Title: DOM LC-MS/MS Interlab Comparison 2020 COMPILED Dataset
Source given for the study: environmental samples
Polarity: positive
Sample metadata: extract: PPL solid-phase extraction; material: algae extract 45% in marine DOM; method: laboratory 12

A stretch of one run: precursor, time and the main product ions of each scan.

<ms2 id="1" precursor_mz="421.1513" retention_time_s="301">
<mz_values>421.1539 403.1406 385.1303 375.1471 357.1365 343.1223 339.1602 339.1231 329.1415 315.1245 283.1343 269.1195 255.1392 255.1033 241.1234 227.1073 225.0923 211.1121 201.0923 185.0971 147.0812 135.0812 131.0863 123.0814 120.0819 119.0862 109.0661 107.0864 99.0453 95.0862 95.0501 86.0976 83.0502 81.0711 81.0346 69.0346</mz_values>
<intensity_values>1.000 0.747 0.419 0.537 0.631 0.448 0.303 0.340 0.339 0.325 0.300 0.396 0.381 0.301 0.387 0.346 0.325 0.403 0.314 0.319 0.332 0.382 0.399 0.384 0.546 0.343 0.685 0.386 0.367 0.299 0.363 0.457 0.418 0.392 0.329 0.329</intensity_values>
</ms2>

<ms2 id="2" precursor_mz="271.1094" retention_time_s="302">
<mz_values>271.1093 253.1065 252.1253 243.1379 238.1085 225.1308 211.1144 207.1028 193.0870 183.1180 179.1070 165.0920 151.1126 151.0764 147.0812 137.0967 133.1020 124.0764 123.0814 121.1021 119.0864 109.1021 109.0657 107.0866 105.0707 97.0657 95.0865 95.0502 93.0709 91.0553 85.0771 83.0502 81.0709 69.0347 67.0554 58.0664</mz_values>
<intensity_values>1.000 0.039 0.052 0.031 0.035 0.034 0.036 0.058 0.039 0.032 0.038 0.077 0.031 0.041 0.034 0.044 0.051 0.046 0.039 0.032 0.035 0.056 0.044 0.042 0.040 0.031 0.039 0.038 0.036 0.030 0.044 0.034 0.044 0.035 0.032 0.056</intensity_values>
</ms2>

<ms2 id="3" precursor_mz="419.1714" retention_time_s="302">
<mz_values>402.1592 401.1734 401.1263 383.1512 374.1666 373.1698 373.1331 356.1528 355.1578 341.1440 327.1268 313.1460 299.1314 269.1195 267.1397 225.0925 211.1147 197.0986 185.0982 161.0977 159.0818 151.0766 137.0609 135.0816 121.0661 119.0868 109.0661 107.0868 105.0713 99.0451 95.0503 93.0713 83.0505 81.0712 79.0555 69.0349</mz_values>
<intensity_values>0.547 1.000 0.523 0.493 0.490 0.574 0.572 0.415 0.555 0.428 0.576 0.430 0.558 0.429 0.412 0.404 0.409 0.410 0.449 0.414 0.508 0.461 0.448 0.401 0.461 0.538 0.519 0.562 0.447 0.424 0.580 0.410 0.488 0.424 0.400 0.508</intensity_values>
</ms2>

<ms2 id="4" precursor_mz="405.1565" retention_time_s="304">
<mz_values>387.2397 387.1918 387.1509 386.2352 359.1547 345.1375 341.1391 313.1465 299.1321 285.1151 281.1192 253.1246 239.1092 229.0883 215.1086 211.1137 191.1086 187.0773 171.0809 163.0768 157.1028 149.0611 147.0815 135.0817 133.1026 125.0612 123.0451 121.0659 119.0870 111.0453 109.0662 99.0455 97.0662 83.0505 81.0712 79.0557</mz_values>
<intensity_values>0.486 0.571 0.954 1.000 0.647 0.443 0.697 0.546 0.528 0.518 0.485 0.513 0.426 0.407 0.435 0.491 0.413 0.416 0.419 0.446 0.493 0.416 0.398 0.599 0.440 0.408 0.411 0.426 0.512 0.418 0.661 0.399 0.445 0.625 0.406 0.402</intensity_values>
</ms2>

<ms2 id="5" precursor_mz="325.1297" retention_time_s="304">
<mz_values>325.1330 308.1511 308.1158 307.1210 280.1200 279.1214 276.1249 265.1100 261.1127 247.0946 233.1175 219.1024 215.1071 205.0854 203.1071 201.0917 191.1076 189.0921 187.1122 177.0917 175.1123 173.0969 163.0762 159.0812 145.1018 123.0815 121.1019 121.0654 119.0863 109.0658 107.0864 105.0707 97.0659 95.0499 83.0502 81.0709</mz_values>
<intensity_values>1.000 0.613 0.410 0.813 0.425 0.557 0.723 0.447 0.720 0.451 0.471 0.782 0.561 0.441 0.413 0.488 0.619 0.407 0.445 0.639 0.485 0.517 0.449 0.485 0.536 0.437 0.437 0.407 0.561 0.499 0.417 0.472 0.398 0.405 0.398 0.427</intensity_values>
</ms2>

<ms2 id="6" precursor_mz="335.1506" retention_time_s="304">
<mz_values>318.1357 318.0991 317.1426 317.1053 304.1165 303.1352 299.1300 290.1420 289.1465 289.1101 275.1322 272.1309 271.1344 271.0988 245.1191 243.1387 243.1003 229.1233 229.0851 215.1070 201.0917 189.0920 187.1129 173.0970 171.1176 164.0710 161.0970 159.1183 159.0810 157.1020 145.1018 143.0864 135.0809 109.0655 107.0865 83.0504</mz_values>
<intensity_values>0.847 0.360 1.000 0.509 0.577 0.852 0.477 0.436 0.624 0.470 0.363 0.378 0.675 0.416 0.373 0.518 0.494 0.636 0.435 0.752 0.473 0.366 0.509 0.567 0.459 0.432 0.382 0.402 0.432 0.562 0.415 0.409 0.450 0.449 0.403 0.378</intensity_values>
</ms2>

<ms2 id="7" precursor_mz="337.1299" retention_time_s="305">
<mz_values>320.1514 320.1150 319.1601 319.1218 305.1509 305.1140 301.1458 292.1206 291.1259 273.1500 273.1129 245.1153 231.1017 227.1083 217.1223 213.0916 203.1076 189.0920 187.1121 185.0970 175.0760 173.0968 164.0711 163.0762 161.0966 159.1171 159.0809 145.1021 135.0809 131.0863 119.0862 109.0657 107.0866 105.0707 93.0708 83.0503</mz_values>
<intensity_values>0.634 0.753 0.744 1.000 0.616 0.590 0.495 0.518 0.971 0.575 0.938 0.709 0.937 0.555 0.547 0.582 0.719 0.558 0.513 0.509 0.560 0.633 0.990 0.469 0.566 0.516 0.538 0.550 0.491 0.458 0.509 0.527 0.499 0.468 0.473 0.537</intensity_values>
</ms2>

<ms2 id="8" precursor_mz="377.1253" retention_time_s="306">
<mz_values>360.1462 359.1585 359.1130 345.1474 345.1081 341.1412 331.1621 331.1193 317.1455 313.1456 313.1103 299.1321 285.1146 271.1332 271.0991 267.1401 257.1190 253.1237 243.1028 229.1236 215.1082 213.1285 211.1128 185.0975 175.1127 173.0965 171.1177 161.0971 147.0814 137.0605 109.0658 107.0866 105.0709 95.0502 81.0709 70.0663</mz_values>
<intensity_values>0.922 1.000 0.891 0.944 0.656 0.666 0.811 0.964 0.585 0.522 0.644 0.681 0.717 0.758 0.553 0.503 0.649 0.577 0.710 0.564 0.506 0.516 0.699 0.673 0.533 0.796 0.631 0.523 0.501 0.553 0.611 0.590 0.552 0.635 0.551 0.533</intensity_values>
</ms2>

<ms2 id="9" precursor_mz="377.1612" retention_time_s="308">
<mz_values>360.1451 359.1589 359.1183 345.1452 341.1401 331.1595 331.1198 317.1427 313.1450 303.1263 285.1499 267.1397 257.1196 253.1241 243.1009 241.1230 239.1069 229.1236 227.1080 225.1288 213.0923 211.1131 199.1131 187.1121 185.0969 175.0757 157.1013 133.1018 121.0657 119.0862 109.0657 107.0864 97.0658 95.0499 93.0707 83.0502</mz_values>
<intensity_values>0.724 1.000 0.535 0.594 0.545 0.763 0.600 0.528 0.784 0.384 0.396 0.415 0.420 0.392 0.394 0.432 0.425 0.380 0.370 0.392 0.382 0.569 0.477 0.482 0.451 0.407 0.509 0.402 0.388 0.481 0.402 0.520 0.441 0.487 0.457 0.501</intensity_values>
</ms2>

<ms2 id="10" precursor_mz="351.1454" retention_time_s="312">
<mz_values>334.1310 333.1376 319.1299 315.1254 306.1361 305.1404 291.1249 287.1302 274.1094 273.1143 269.1184 259.1323 245.1177 241.1232 231.1010 227.1073 217.1230 203.1070 199.1121 187.1126 185.0962 177.0919 175.1121 175.0763 173.0969 171.1174 161.0972 159.0812 157.1015 135.0812 123.0812 119.0865 109.0657 107.0864 93.0707 83.0501</mz_values>
<intensity_values>0.715 1.000 0.487 0.499 0.402 0.729 0.427 0.704 0.365 0.661 0.417 0.729 0.746 0.571 0.553 0.549 0.407 0.509 0.568 0.363 0.490 0.435 0.384 0.362 0.649 0.447 0.418 0.521 0.457 0.375 0.370 0.375 0.503 0.504 0.479 0.415</intensity_values>
</ms2>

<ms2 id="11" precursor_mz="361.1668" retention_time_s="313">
<mz_values>344.1552 343.1618 343.1198 315.1599 315.1278 301.1478 301.1125 297.1488 297.1144 287.1306 273.1146 269.1192 255.1370 255.1039 241.1237 227.1074 199.1133 197.1340 197.0969 173.0968 171.1178 147.0811 145.1020 140.1442 133.1020 131.0862 123.0811 121.0655 119.0863 114.0923 109.0656 107.0865 105.0709 95.0865 93.0708 91.0553</mz_values>
<intensity_values>0.500 1.000 0.696 0.720 0.798 0.526 0.485 0.601 0.509 0.556 0.531 0.517 0.553 0.541 0.565 0.693 0.608 0.445 0.510 0.481 0.509 0.444 0.451 0.494 0.566 0.438 0.461 0.479 0.523 0.565 0.571 0.615 0.464 0.580 0.652 0.483</intensity_values>
</ms2>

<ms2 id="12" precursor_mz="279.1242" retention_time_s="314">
<mz_values>262.1459 262.1093 261.1157 248.1285 234.1131 233.1162 220.1338 220.0982 219.1005 215.1072 205.1229 205.0851 201.0914 191.1072 187.1124 177.0914 173.0970 163.0762 161.0968 159.1174 159.0809 149.0969 149.0240 147.0814 145.1017 135.0809 133.1020 131.0862 123.0814 119.0864 107.0863 105.0708 95.0502 93.0709 91.0552 81.0710</mz_values>
<intensity_values>0.696 0.689 0.791 0.479 1.000 0.912 0.531 0.487 0.863 0.745 0.567 0.492 0.624 0.762 0.668 0.530 0.893 0.444 0.541 0.551 0.602 0.393 0.814 0.456 0.579 0.402 0.482 0.499 0.402 0.775 0.482 0.629 0.404 0.408 0.468 0.464</intensity_values>
</ms2>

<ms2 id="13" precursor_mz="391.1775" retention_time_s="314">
<mz_values>391.1832 374.1626 373.1704 373.1275 359.1194 345.1727 345.1362 331.1205 327.1609 327.1243 299.1296 285.1146 281.1187 257.1178 253.1232 241.1234 239.1072 220.1343 213.1293 211.1127 199.1119 185.0974 161.0968 157.1022 151.0762 149.0240 147.0814 135.0808 124.0766 120.0815 109.0657 107.0863 95.0500 93.0709 86.0975 83.0501</mz_values>
<intensity_values>1.000 0.445 0.382 0.573 0.288 0.315 0.421 0.304 0.309 0.502 0.415 0.325 0.398 0.271 0.305 0.393 0.310 0.536 0.274 0.301 0.294 0.273 0.268 0.279 0.270 0.592 0.298 0.270 0.274 0.326 0.334 0.468 0.405 0.298 0.472 0.354</intensity_values>
</ms2>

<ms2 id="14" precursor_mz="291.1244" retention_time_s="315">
<mz_values>274.1466 274.1093 273.1172 246.1133 245.1555 245.1161 231.1359 231.1001 228.1028 227.1070 217.1208 213.0910 203.1069 199.1127 189.0911 187.1125 185.1331 185.0971 175.1124 173.0970 171.1177 171.0807 161.0973 159.1176 159.0814 157.1017 147.0811 145.1015 143.0862 133.1018 131.0864 119.0864 109.0657 107.0864 105.0709 93.0711</mz_values>
<intensity_values>0.367 0.905 0.826 0.890 0.370 1.000 0.371 0.834 0.469 0.521 0.525 0.402 0.774 0.560 0.447 0.507 0.362 0.670 0.470 0.514 0.645 0.439 0.436 0.525 0.448 0.695 0.523 0.526 0.433 0.433 0.389 0.435 0.453 0.374 0.497 0.366</intensity_values>
</ms2>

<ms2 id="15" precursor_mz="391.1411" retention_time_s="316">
<mz_values>391.1436 374.1648 373.1758 373.1282 355.1551 346.2395 345.1750 345.1367 331.1222 327.1252 299.1296 285.1508 285.1154 267.1399 257.1189 253.1238 243.1034 239.1077 227.1079 225.0924 220.1339 213.1290 211.1134 199.1129 173.0975 157.1022 149.0244 135.0815 120.0816 119.0864 109.0659 107.0866 95.0866 95.0501 86.0975 83.0503</mz_values>
<intensity_values>1.000 0.343 0.515 0.716 0.268 0.251 0.270 0.553 0.276 0.395 0.446 0.269 0.386 0.294 0.342 0.301 0.264 0.302 0.298 0.297 0.316 0.256 0.277 0.279 0.303 0.252 0.518 0.249 0.294 0.330 0.283 0.283 0.292 0.260 0.536 0.289</intensity_values>
</ms2>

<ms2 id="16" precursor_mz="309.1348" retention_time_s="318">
<mz_values>292.1563 292.1204 291.1273 277.1187 273.1149 264.1257 263.1301 246.1135 245.1182 231.1010 217.1230 203.1075 189.0916 187.1126 177.0919 175.1125 175.0762 173.0968 161.0965 159.1176 157.1017 147.0811 145.1019 135.0813 133.1020 131.0862 123.0809 119.0865 109.0658 107.0865 105.0709 95.0502 93.0708 83.0502 81.0711 59.0504</mz_values>
<intensity_values>0.466 1.000 0.859 0.579 0.461 0.571 0.722 0.443 0.812 0.767 0.706 0.952 0.739 0.531 0.456 0.642 0.462 0.444 0.656 0.514 0.613 0.524 0.492 0.527 0.542 0.438 0.451 0.782 0.569 0.455 0.573 0.528 0.441 0.605 0.467 0.708</intensity_values>
</ms2>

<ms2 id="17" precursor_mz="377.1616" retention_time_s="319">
<mz_values>377.1669 360.1461 359.1557 345.1430 331.1533 331.1203 313.1452 299.1305 285.1505 285.1162 271.1343 267.1401 257.1194 253.1241 241.1231 229.1238 225.1290 211.1131 201.0921 199.1127 173.0971 164.1075 163.0763 161.0969 159.0814 157.1019 145.1017 135.0813 123.0812 121.0656 113.0606 109.0660 107.0866 97.0658 83.0502 81.0709</mz_values>
<intensity_values>1.000 0.307 0.492 0.216 0.467 0.439 0.408 0.254 0.283 0.254 0.391 0.252 0.228 0.252 0.303 0.273 0.301 0.229 0.231 0.233 0.251 0.233 0.225 0.246 0.248 0.284 0.219 0.302 0.268 0.226 0.235 0.266 0.262 0.272 0.241 0.234</intensity_values>
</ms2>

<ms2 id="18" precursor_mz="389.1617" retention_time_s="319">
<mz_values>389.1670 372.1470 371.1546 357.1418 346.2401 343.1574 325.1443 297.1508 283.1349 255.1030 241.1229 227.1081 225.1286 211.1135 205.0868 189.0923 175.0760 173.0970 169.1018 161.0970 159.1179 159.0815 157.1020 147.0813 145.1022 135.0818 123.0812 119.0863 109.0660 107.0866 105.0709 95.0865 95.0502 93.0710 86.0975 83.0502</mz_values>
<intensity_values>1.000 0.318 0.394 0.198 0.209 0.458 0.260 0.264 0.324 0.210 0.213 0.224 0.257 0.268 0.200 0.227 0.221 0.224 0.204 0.216 0.197 0.206 0.319 0.264 0.236 0.245 0.249 0.245 0.201 0.303 0.269 0.220 0.266 0.370 0.321 0.263</intensity_values>
</ms2>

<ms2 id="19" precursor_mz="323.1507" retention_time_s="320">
<mz_values>306.1366 305.1429 305.1055 304.1926 291.1363 290.1384 277.1079 259.1336 245.1173 231.1386 231.1021 217.1232 217.0873 203.1075 199.0765 189.0921 185.0962 177.0916 175.1125 175.0767 173.0970 161.0967 159.0813 157.1014 147.0814 145.1017 133.1021 124.0766 123.0811 121.1020 121.0654 109.0657 95.0502 93.0710 83.0502 81.0709</mz_values>
<intensity_values>1.000 0.966 0.714 0.541 0.958 0.834 0.675 0.821 0.670 0.603 0.795 0.816 0.799 0.961 0.518 0.910 0.493 0.487 0.553 0.620 0.637 0.591 0.536 0.514 0.573 0.491 0.529 0.496 0.550 0.544 0.504 0.735 0.502 0.522 0.513 0.488</intensity_values>
</ms2>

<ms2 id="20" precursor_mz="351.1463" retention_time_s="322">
<mz_values>351.1482 334.1312 333.1748 333.1370 320.1128 319.1149 315.1250 306.1367 305.1411 291.1253 287.1299 273.1154 269.1186 259.1333 245.1177 241.1231 231.1016 227.1084 217.1233 213.0923 203.1078 199.1128 189.0918 187.1129 185.0972 175.1123 171.1180 161.0971 159.0806 157.1021 145.1019 133.1020 119.0865 109.0657 105.0707 93.0709</mz_values>
<intensity_values>1.000 0.346 0.255 0.609 0.269 0.492 0.370 0.279 0.509 0.318 0.601 0.302 0.291 0.375 0.366 0.314 0.345 0.316 0.356 0.260 0.311 0.326 0.290 0.260 0.297 0.270 0.315 0.295 0.267 0.349 0.280 0.281 0.277 0.292 0.255 0.273</intensity_values>
</ms2>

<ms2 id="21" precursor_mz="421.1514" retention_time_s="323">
<mz_values>421.1509 404.1765 403.1922 403.1435 385.1680 375.1446 357.1364 343.1606 315.1262 311.1667 311.1295 297.1505 297.1138 283.0972 269.1183 241.1235 227.1078 225.1281 201.0919 199.1127 187.0764 161.0968 159.0812 135.0815 133.1020 121.0658 119.0865 109.0657 107.0866 105.0710 99.0450 97.0659 93.0710 86.0974 83.0504 60.0455</mz_values>
<intensity_values>1.000 0.530 0.745 0.970 0.568 0.743 0.484 0.494 0.544 0.485 0.692 0.580 0.675 0.525 0.652 0.633 0.518 0.485 0.514 0.607 0.484 0.557 0.590 0.648 0.488 0.521 0.492 0.837 0.681 0.497 0.521 0.520 0.527 0.513 0.505 0.525</intensity_values>
</ms2>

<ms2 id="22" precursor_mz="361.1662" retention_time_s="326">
<mz_values>344.1523 343.1624 343.1162 315.1571 315.1267 301.1146 297.1524 287.1317 269.1559 269.1191 255.1405 255.1032 241.1223 229.1243 227.1079 215.1082 213.1282 211.1128 201.0916 189.0921 185.0969 183.1179 171.1173 157.1019 143.0860 131.0863 123.0813 119.0863 111.0450 109.0658 107.0864 105.0707 99.0449 93.0710 83.0502 81.0710</mz_values>
<intensity_values>0.600 1.000 0.618 0.715 0.767 0.464 0.562 0.460 0.578 0.639 0.644 0.548 0.741 0.526 0.597 0.453 0.459 0.466 0.454 0.421 0.695 0.484 0.620 0.513 0.437 0.480 0.555 0.567 0.499 0.554 0.548 0.471 0.446 0.435 0.598 0.486</intensity_values>
</ms2>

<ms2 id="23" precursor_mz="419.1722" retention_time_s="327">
<mz_values>419.1774 402.1604 401.1678 383.1505 373.1706 359.1526 355.1565 341.1421 327.1617 313.1465 309.1505 299.1309 295.1353 253.1239 163.0766 161.0975 157.1023 151.0769 149.0972 147.0814 145.1021 143.0867 135.0817 133.1024 131.0869 124.0772 119.0866 109.0659 107.0869 105.0713 95.0505 93.0711 91.0557 83.0506 81.0714 60.0458</mz_values>
<intensity_values>1.000 0.326 0.533 0.297 0.429 0.325 0.365 0.279 0.325 0.318 0.329 0.286 0.291 0.322 0.312 0.312 0.307 0.316 0.303 0.276 0.275 0.285 0.371 0.333 0.338 0.285 0.376 0.475 0.375 0.380 0.384 0.280 0.285 0.350 0.358 0.362</intensity_values>
</ms2>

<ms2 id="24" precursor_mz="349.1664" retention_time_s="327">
<mz_values>349.1704 332.1532 331.1579 331.1198 317.1510 317.1136 303.1624 303.1260 289.1108 285.1487 285.1150 275.1305 257.1547 257.1191 243.1377 243.1024 229.1221 225.1284 215.1080 213.1290 211.1138 201.0924 197.1340 197.0971 173.0968 171.1178 161.0965 157.1016 149.0972 145.1021 135.0816 123.0815 119.0864 107.0865 105.0707 81.0711</mz_values>
<intensity_values>1.000 0.326 0.535 0.418 0.270 0.344 0.393 0.413 0.304 0.346 0.406 0.257 0.313 0.300 0.305 0.396 0.438 0.334 0.411 0.273 0.366 0.331 0.253 0.258 0.331 0.310 0.316 0.397 0.255 0.284 0.260 0.269 0.293 0.376 0.300 0.256</intensity_values>
</ms2>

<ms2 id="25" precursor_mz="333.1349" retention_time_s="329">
<mz_values>333.1392 316.1578 315.1586 315.1286 301.1190 288.1271 287.1669 287.1314 283.1088 273.1183 269.1561 269.1186 245.1180 241.1235 227.1058 213.1274 213.0916 201.0914 199.1131 187.1128 185.0971 183.1173 177.0918 173.0969 171.1176 157.1019 145.1016 143.0863 133.1021 121.0657 119.0861 109.0658 107.0864 105.0705 93.0708 81.0709</mz_values>
<intensity_values>1.000 0.263 0.349 0.370 0.360 0.220 0.223 0.498 0.213 0.357 0.242 0.281 0.204 0.363 0.300 0.250 0.214 0.214 0.217 0.234 0.259 0.233 0.212 0.211 0.255 0.315 0.217 0.253 0.198 0.209 0.236 0.247 0.220 0.227 0.277 0.223</intensity_values>
</ms2>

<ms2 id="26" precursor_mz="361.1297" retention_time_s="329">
<mz_values>344.1532 343.1623 343.1186 315.1609 315.1264 301.1469 301.1129 297.1501 287.1299 283.1346 269.1554 269.1182 255.1391 255.1045 241.1237 237.1286 227.1083 225.1290 213.0923 211.1125 199.1126 187.1130 173.0972 159.0815 157.1020 145.1021 135.0813 133.1019 123.0812 121.0656 119.0866 107.0868 95.0866 95.0503 93.0708 83.0502</mz_values>
<intensity_values>0.656 0.999 0.747 1.000 0.824 0.613 0.503 0.773 0.505 0.518 0.515 0.619 0.647 0.637 0.700 0.512 0.830 0.687 0.688 0.523 0.569 0.500 0.650 0.612 0.510 0.581 0.801 0.499 0.544 0.536 0.508 0.660 0.589 0.585 0.508 0.634</intensity_values>
</ms2>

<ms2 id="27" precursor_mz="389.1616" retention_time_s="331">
<mz_values>389.1660 372.1489 371.1527 343.1581 343.1195 329.1415 325.1441 311.1324 297.1501 283.1343 255.1404 241.1234 239.1450 211.1127 197.0973 195.1184 177.0924 151.0758 149.0972 147.0810 145.1020 141.0550 135.0813 123.0813 121.0657 119.0863 113.0605 111.0449 109.0661 107.0866 105.0710 95.0867 95.0502 93.0710 86.0974 83.0503</mz_values>
<intensity_values>1.000 0.248 0.463 0.372 0.262 0.272 0.317 0.222 0.225 0.333 0.345 0.293 0.209 0.238 0.246 0.264 0.226 0.255 0.221 0.226 0.227 0.227 0.225 0.276 0.243 0.213 0.210 0.215 0.338 0.328 0.343 0.217 0.288 0.232 0.237 0.294</intensity_values>
</ms2>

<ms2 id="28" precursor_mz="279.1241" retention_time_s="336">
<mz_values>279.1269 262.1455 262.1095 261.1507 261.1144 234.1134 233.1174 219.1011 215.1074 205.1232 201.0915 191.1075 187.1126 177.0917 173.0968 163.0762 161.0965 159.1175 159.0810 149.0966 149.0604 149.0242 147.0811 145.1019 137.0466 133.1020 131.0864 121.1020 119.0864 107.0864 105.0709 93.0710 91.0552 69.0710 58.0663 55.0554</mz_values>
<intensity_values>1.000 0.350 0.526 0.314 0.686 0.395 0.747 0.625 0.494 0.371 0.454 0.543 0.531 0.411 0.677 0.383 0.312 0.437 0.449 0.343 0.531 0.582 0.373 0.527 0.797 0.353 0.328 0.346 0.665 0.389 0.371 0.319 0.775 0.333 0.481 0.314</intensity_values>
</ms2>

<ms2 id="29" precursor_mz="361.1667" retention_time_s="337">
<mz_values>361.1711 344.1904 344.1534 343.1583 343.1183 315.1578 315.1260 301.1468 301.1131 297.1499 287.1304 283.1351 280.1921 273.1180 255.1378 241.1231 227.1066 213.1275 199.1127 185.0970 183.1175 157.1021 145.1021 133.1017 131.0865 121.0658 119.0864 109.0657 107.0866 105.0708 100.1130 95.0501 93.0708 83.0503 81.0709 69.0345</mz_values>
<intensity_values>1.000 0.548 0.275 0.641 0.373 0.404 0.371 0.309 0.277 0.291 0.287 0.283 0.678 0.260 0.323 0.328 0.287 0.299 0.305 0.295 0.290 0.269 0.281 0.255 0.266 0.298 0.264 0.284 0.358 0.326 0.678 0.294 0.409 0.310 0.331 0.279</intensity_values>
</ms2>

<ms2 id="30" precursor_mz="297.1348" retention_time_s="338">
<mz_values>297.1328 279.1219 261.1124 251.1296 237.1107 233.1176 219.1024 215.1075 209.1171 205.1232 205.0862 201.0921 191.1073 177.0917 173.0966 163.1122 163.0764 151.0767 149.0600 147.1173 135.0813 133.1016 123.0812 121.1018 121.0653 119.0863 111.0452 109.1019 109.0659 107.0864 105.0708 95.0866 95.0501 84.0818 83.0502 81.0710</mz_values>
<intensity_values>0.921 0.846 0.527 0.649 0.490 1.000 0.998 0.593 0.774 0.526 0.514 0.509 0.641 0.763 0.701 0.517 0.647 0.475 0.576 0.503 0.524 0.471 0.641 0.685 0.466 0.590 0.738 0.675 0.656 0.685 0.526 0.637 0.557 0.632 0.598 0.574</intensity_values>
</ms2>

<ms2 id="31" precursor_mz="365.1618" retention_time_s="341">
<mz_values>365.1650 348.1476 347.2328 347.1526 329.1390 319.1571 301.1451 301.1084 287.1292 259.1352 255.1390 245.1176 241.1231 227.1078 217.1239 213.1287 199.1124 189.0918 187.1126 175.1128 175.0760 173.0969 171.1175 163.0763 159.0810 157.1019 145.1021 143.0865 135.0813 123.0811 119.0863 109.0657 107.0864 105.0709 95.0501 83.0502</mz_values>
<intensity_values>1.000 0.334 0.458 0.554 0.362 0.339 0.598 0.270 0.262 0.289 0.370 0.322 0.243 0.267 0.303 0.277 0.264 0.243 0.259 0.250 0.239 0.339 0.245 0.236 0.234 0.249 0.249 0.229 0.233 0.279 0.266 0.362 0.239 0.278 0.234 0.242</intensity_values>
</ms2>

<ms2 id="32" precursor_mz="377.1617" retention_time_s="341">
<mz_values>377.1657 360.1484 359.1503 331.1569 317.1418 313.1445 299.1292 295.1348 285.1501 285.1147 271.1344 267.1388 253.1236 243.1395 229.1237 227.1075 213.1289 211.1127 206.1546 199.1127 197.0973 187.1126 177.0917 171.1178 159.0813 157.1021 135.0814 123.0812 121.1020 119.0868 107.0865 97.0657 95.0501 93.0708 83.0503 81.0710</mz_values>
<intensity_values>1.000 0.258 0.389 0.384 0.300 0.441 0.279 0.228 0.249 0.231 0.390 0.236 0.227 0.236 0.281 0.210 0.254 0.247 0.680 0.214 0.219 0.215 0.231 0.266 0.215 0.227 0.258 0.221 0.220 0.204 0.311 0.272 0.223 0.255 0.246 0.252</intensity_values>
</ms2>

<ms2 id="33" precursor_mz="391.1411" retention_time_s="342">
<mz_values>391.1412 373.1715 373.1253 345.1729 345.1351 327.1612 327.1242 313.1463 299.1304 285.1498 285.1143 241.1238 239.1082 227.1076 225.1290 215.1072 211.1129 161.0966 157.1021 149.0968 149.0242 147.0810 145.1017 143.1186 135.0810 133.1016 121.0656 119.0862 114.0921 111.0449 109.0658 107.0865 105.0706 93.0709 83.0502 81.0709</mz_values>
<intensity_values>1.000 0.752 0.419 0.558 0.578 0.574 0.458 0.437 0.449 0.425 0.499 0.466 0.423 0.449 0.464 0.536 0.558 0.427 0.437 0.425 0.844 0.435 0.446 0.444 0.621 0.491 0.434 0.467 0.480 0.447 0.702 0.547 0.547 0.564 0.475 0.481</intensity_values>
</ms2>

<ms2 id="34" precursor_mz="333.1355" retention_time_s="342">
<mz_values>333.1374 316.1592 315.1617 315.1272 301.1165 287.1663 287.1302 273.1129 269.1529 269.1202 245.1170 241.1229 231.1019 227.1074 215.1071 213.1288 213.0932 199.1128 187.1124 185.0970 171.1182 161.0966 159.1176 159.0811 157.1017 145.1020 120.0583 119.0865 111.0451 109.0658 107.0866 105.0707 95.0867 93.0709 83.0503 81.0710</mz_values>
<intensity_values>1.000 0.311 0.512 0.437 0.239 0.389 0.463 0.330 0.270 0.297 0.254 0.429 0.253 0.395 0.269 0.351 0.239 0.361 0.262 0.254 0.341 0.257 0.247 0.263 0.429 0.241 0.458 0.307 0.294 0.291 0.260 0.255 0.290 0.252 0.282 0.242</intensity_values>
</ms2>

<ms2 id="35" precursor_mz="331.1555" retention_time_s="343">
<mz_values>313.1469 299.1041 285.1505 285.1160 271.1355 267.1412 243.1384 243.1001 225.1288 215.1062 211.1135 199.1126 197.1334 183.1179 173.0968 171.1173 169.0872 161.0967 159.1176 157.1021 145.1019 133.1020 129.0558 125.0967 121.0658 119.0862 111.0452 109.0656 107.0865 105.0708 101.0606 95.0866 95.0500 93.0708 83.0503 81.0710</mz_values>
<intensity_values>0.619 1.000 0.638 0.379 0.344 0.292 0.351 0.299 0.467 0.309 0.390 0.372 0.412 0.366 0.377 0.418 0.300 0.294 0.332 0.407 0.294 0.312 0.294 0.296 0.299 0.337 0.300 0.357 0.453 0.361 0.304 0.356 0.295 0.393 0.403 0.380</intensity_values>
</ms2>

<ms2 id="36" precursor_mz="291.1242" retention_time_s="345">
<mz_values>274.1463 274.1093 273.1515 273.1165 259.1457 259.1071 246.1133 245.1513 245.1155 231.1359 231.1036 227.1071 218.1182 217.1225 203.1068 199.1126 189.0912 187.1123 185.1330 185.0970 175.1124 171.1173 161.0966 159.1177 159.0810 157.1018 147.0809 145.1017 143.0862 135.0812 133.1021 131.0863 119.0862 109.0657 107.0863 105.0707</mz_values>
<intensity_values>0.493 0.536 0.647 0.723 0.494 0.480 0.540 0.600 1.000 0.485 0.678 0.530 0.829 0.826 0.979 0.736 0.631 0.510 0.511 0.841 0.537 0.734 0.551 0.552 0.484 0.839 0.537 0.592 0.471 0.467 0.548 0.628 0.628 0.502 0.556 0.523</intensity_values>
</ms2>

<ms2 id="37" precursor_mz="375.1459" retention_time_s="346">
<mz_values>375.1484 358.1680 357.1755 357.1342 329.1769 329.1404 315.1284 311.1619 311.1306 301.1159 287.1309 283.1351 269.1195 255.1394 241.1219 227.1081 199.1128 185.0974 173.0971 159.0813 157.1020 147.0814 145.1019 135.0809 133.1019 123.0812 121.0657 119.0864 109.0657 107.0864 97.0657 95.0865 95.0501 93.0710 83.0504 81.0709</mz_values>
<intensity_values>1.000 0.193 0.374 0.300 0.257 0.370 0.206 0.224 0.270 0.190 0.182 0.232 0.240 0.185 0.298 0.200 0.192 0.186 0.188 0.181 0.197 0.186 0.213 0.207 0.176 0.230 0.192 0.223 0.242 0.205 0.190 0.191 0.186 0.226 0.207 0.299</intensity_values>
</ms2>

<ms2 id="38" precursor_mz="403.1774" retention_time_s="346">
<mz_values>403.1829 385.1720 385.1294 357.1729 344.2235 343.1570 339.1594 311.1297 185.0971 177.0922 175.0770 173.0970 161.0968 159.0812 151.0759 147.0808 145.1020 137.0606 135.0812 133.1021 131.0863 123.0811 121.1023 121.0655 119.0865 109.0656 107.0866 105.0709 97.0657 95.0866 95.0502 93.0708 86.0975 83.0502 81.0710 69.0346</mz_values>
<intensity_values>1.000 0.351 0.269 0.408 0.223 0.220 0.281 0.288 0.215 0.194 0.219 0.265 0.213 0.215 0.243 0.250 0.212 0.228 0.320 0.214 0.235 0.259 0.272 0.241 0.304 0.382 0.287 0.227 0.216 0.273 0.276 0.271 0.233 0.330 0.274 0.225</intensity_values>
</ms2>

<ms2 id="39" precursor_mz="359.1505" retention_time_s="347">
<mz_values>359.1547 341.1844 341.1434 313.1457 299.1314 295.1324 285.1498 267.1399 253.1257 246.1712 225.1278 171.1177 161.0967 157.1020 154.1235 149.0970 147.0810 135.0811 125.0605 123.0810 119.0864 116.1075 114.1286 109.0656 107.0867 105.0710 100.1131 99.0450 97.0659 95.0866 95.0501 93.0711 83.0505 81.0710 69.0711 69.0346</mz_values>
<intensity_values>1.000 0.332 0.409 0.677 0.309 0.289 0.350 0.366 0.399 0.493 0.341 0.411 0.374 0.398 0.334 0.333 0.297 0.388 0.281 0.303 0.418 0.406 0.690 0.284 0.565 0.330 0.292 0.280 0.287 0.440 0.425 0.423 0.308 0.426 0.320 0.291</intensity_values>
</ms2>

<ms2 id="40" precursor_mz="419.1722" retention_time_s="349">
<mz_values>419.1760 401.1625 383.1489 373.1671 355.1541 341.1403 327.1608 299.1298 295.1332 267.1388 199.1130 191.1073 177.0920 175.0763 173.0973 165.0921 163.0758 161.0969 159.0811 157.1019 147.0813 145.1019 137.0606 135.0814 133.1019 123.0820 121.0655 119.0865 109.0654 107.0866 105.0708 97.0656 95.0503 93.0708 83.0503 81.0709</mz_values>
<intensity_values>1.000 0.682 0.346 0.634 0.450 0.286 0.407 0.306 0.345 0.337 0.285 0.309 0.292 0.290 0.296 0.294 0.452 0.306 0.295 0.372 0.336 0.335 0.338 0.328 0.394 0.448 0.336 0.300 0.447 0.408 0.284 0.289 0.354 0.400 0.352 0.358</intensity_values>
</ms2>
